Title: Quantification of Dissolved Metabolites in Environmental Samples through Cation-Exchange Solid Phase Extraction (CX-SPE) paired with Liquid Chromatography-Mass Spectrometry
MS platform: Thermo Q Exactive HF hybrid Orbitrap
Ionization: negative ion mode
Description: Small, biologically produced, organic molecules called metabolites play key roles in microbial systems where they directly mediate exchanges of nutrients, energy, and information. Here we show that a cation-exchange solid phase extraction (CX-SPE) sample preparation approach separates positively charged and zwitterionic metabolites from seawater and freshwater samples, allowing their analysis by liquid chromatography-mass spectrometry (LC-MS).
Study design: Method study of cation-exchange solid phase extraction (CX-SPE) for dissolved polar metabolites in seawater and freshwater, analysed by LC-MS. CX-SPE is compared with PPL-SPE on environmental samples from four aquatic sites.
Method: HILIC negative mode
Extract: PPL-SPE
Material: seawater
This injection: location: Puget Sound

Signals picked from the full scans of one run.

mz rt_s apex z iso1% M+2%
89.013 402 1.3e5 - - -
133.040 402 9.7e4 - - -
131.009 403 4.4e4 - - -
256.087 404 1.6e5 - - -
61.004 404 4.6e4 - - -
165.041 406 4.2e4 - - -
127.039 406 4.1e4 - - -
367.141 407 4.7e4 - - -
215.129 407 3.9e4 - - -
312.173 407 3.6e4 - - -
130.087 408 1.6e5 - - -
328.046 408 1.0e5 - - -
383.136 408 4.0e4 - - -
107.060 408 4.0e4 - - -
195.066 409 4.9e4 - - -
259.083 409 4.7e4 - - -
111.008 409 3.9e4 - - -
93.972 409 3.6e4 - - -
113.060 410 4.3e4 - - -
211.074 410 3.7e4 - - -
135.030 411 6.9e4 - - -
107.037 411 5.1e4 - - -
209.082 411 4.2e4 - - -
181.051 411 3.9e4 - - -
93.045 411 3.6e4 - - -
351.109 412 3.7e4 - - -
393.156 412 3.6e4 - - -
182.058 413 4.5e4 - - -
182.076 413 4.1e4 - - -
197.064 415 5.6e4 - - -
203.064 415 4.3e4 - - -
233.155 415 3.9e4 - - -
288.059 416 7.0e4 - - -
61.004 416 5.1e4 - - -
189.066 416 4.0e4 - - -
248.080 416 3.9e4 - - -
167.053 417 1.1e5 - - -
61.009 417 4.0e4 - - -
227.093 418 2.3e5 - - -
281.249 418 7.1e4 - - -
212.131 418 4.7e4 - - -
240.933 418 3.8e4 - - -
113.023 418 3.7e4 - - -
94.996 419 5.5e4 - - -
190.056 419 3.7e4 - - -
383.136 420 3.7e4 - - -
136.991 422 7.5e4 - - -
238.935 422 4.9e4 - - -
178.062 422 3.9e4 - - -
243.100 423 3.8e4 - - -
94.997 424 4.6e4 - - -
94.963 424 4.3e4 - - -
76.003 424 4.2e4 - - -
116.928 425 1.1e5 - - -
95.984 426 5.1e4 - - -
144.066 427 8.8e4 - - -
227.477 427 4.3e4 - - -
182.058 427 3.9e4 - - -
245.067 428 6.1e4 - - -
94.040 429 4.7e4 - - -
94.004 429 4.4e4 - - -
178.054 431 4.5e4 - - -
204.072 431 3.6e4 - - -
87.019 432 3.8e4 - - -
159.030 434 5.0e4 - - -
247.061 434 3.6e4 - - -
184.109 435 6.1e4 - - -
381.157 435 4.5e4 - - -
355.141 435 3.9e4 - - -
118.050 435 4.6e4 - - -
103.039 437 4.4e4 - - -
203.064 437 4.0e4 - - -
131.084 438 1.7e5 - - -
116.034 438 5.7e4 - - -
193.050 438 4.7e4 - - -
166.014 438 4.6e4 - - -
147.019 438 4.6e4 - - -
326.188 438 3.8e4 - - -
169.052 439 5.8e4 - - -
61.010 439 4.5e4 - - -
146.035 441 2.6e5 - - -
111.019 441 2.6e5 - - -
174.078 441 2.5e5 - - -
183.067 441 2.5e5 - - -
137.035 441 2.4e5 - - -
135.056 441 2.4e5 - - -
161.083 441 2.3e5 - - -
116.024 441 2.3e5 - - -
158.046 441 2.3e5 - - -
204.089 441 2.3e5 - - -
84.019 441 2.2e5 - - -
164.082 441 2.2e5 - - -
228.089 441 2.2e5 - - -
151.062 441 2.2e5 - - -
112.040 441 2.2e5 - - -
162.078 441 2.2e5 - - -
174.067 441 2.1e5 - - -
67.029 441 2.1e5 - - -
176.082 441 2.1e5 - - -
203.094 441 2.0e5 - - -
93.008 441 2.0e5 - - -
243.100 441 2.0e5 - - -
125.035 441 2.0e5 - - -
165.078 441 1.9e5 - - -
210.078 441 1.9e5 - - -
113.035 441 1.9e5 - - -
156.056 441 1.9e5 - - -
158.072 441 1.9e5 - - -
255.100 441 1.8e5 - - -
193.073 441 1.8e5 - - -
139.051 441 1.8e5 - - -
188.094 441 1.8e5 - - -
110.071 441 1.8e5 - - -
199.074 441 1.8e5 - - -
127.050 441 1.8e5 - - -
230.105 441 1.7e5 - - -
239.106 441 1.7e5 - - -
188.058 441 1.7e5 - - -
152.046 441 1.6e5 - - -
164.046 441 1.6e5 - - -
137.046 441 1.6e5 - - -
211.074 441 1.5e5 - - -
200.058 441 1.5e5 - - -
205.073 441 1.5e5 - - -
191.057 441 1.5e5 - - -
94.004 441 1.4e5 - - -
218.105 441 1.4e5 - - -
98.035 441 1.4e5 - - -
119.061 441 1.4e5 - - -
229.084 441 1.4e5 - - -
89.013 441 1.4e5 - - -
94.029 441 1.3e5 - - -
140.046 441 1.3e5 - - -
122.071 441 1.3e5 - - -
237.090 441 1.3e5 - - -
176.057 441 1.3e5 - - -
96.008 441 1.3e5 - - -
215.093 441 1.3e5 - - -
224.094 441 1.3e5 - - -
197.083 441 1.3e5 - - -
138.030 441 1.2e5 - - -
180.077 441 1.2e5 - - -
226.074 441 1.2e5 - - -
99.055 441 1.2e5 - - -
218.068 441 1.2e5 - - -
117.019 441 1.2e5 - - -
117.045 441 1.2e5 - - -
150.030 441 1.2e5 - - -
227.105 441 1.1e5 - - -
142.040 441 1.1e5 - - -
147.056 441 1.1e5 - - -
123.067 441 1.1e5 - - -
151.051 441 1.1e5 - - -
203.057 441 1.0e5 - - -
88.003 441 1.0e5 - - -
217.073 441 1.0e5 - - -
95.060 441 1.0e5 - - -
199.062 441 1.0e5 - - -
257.116 441 9.6e4 - - -
115.029 441 9.5e4 - - -
252.101 441 9.5e4 - - -
115.050 441 9.2e4 - - -
281.115 441 7.9e4 - - -
155.035 441 7.3e4 - - -
162.030 441 7.1e4 - - -
149.071 441 7.0e4 - - -
231.088 441 6.9e4 - - -
182.046 441 6.8e4 - - -
211.062 441 6.7e4 - - -
165.041 441 6.7e4 - - -
112.014 441 6.4e4 - - -
100.003 441 6.1e4 - - -
182.058 441 6.0e4 - - -
196.074 441 5.4e4 - - -
93.045 441 5.2e4 - - -
181.051 441 5.2e4 - - -
96.044 441 5.1e4 - - -
79.029 441 4.9e4 - - -
254.104 441 4.5e4 - - -
93.018 441 4.4e4 - - -
351.109 441 4.1e4 - - -
61.036 442 5.3e4 - - -
61.004 442 4.3e4 - - -
167.053 444 1.4e5 - - -
136.936 444 4.6e4 - - -
145.983 444 4.3e4 - - -
137.024 445 6.7e4 - - -
94.963 445 4.9e4 - - -
116.959 445 4.2e4 - - -
313.130 445 3.7e4 - - -
127.039 445 3.6e4 - - -
99.044 448 4.0e4 - - -
281.104 448 3.9e4 - - -
239.093 449 5.2e4 - - -
144.056 450 2.6e5 - - -
200.094 450 2.6e5 - - -
119.024 450 2.0e5 - - -
160.051 450 1.9e5 - - -
225.089 450 1.8e5 - - -
216.089 450 1.5e5 - - -
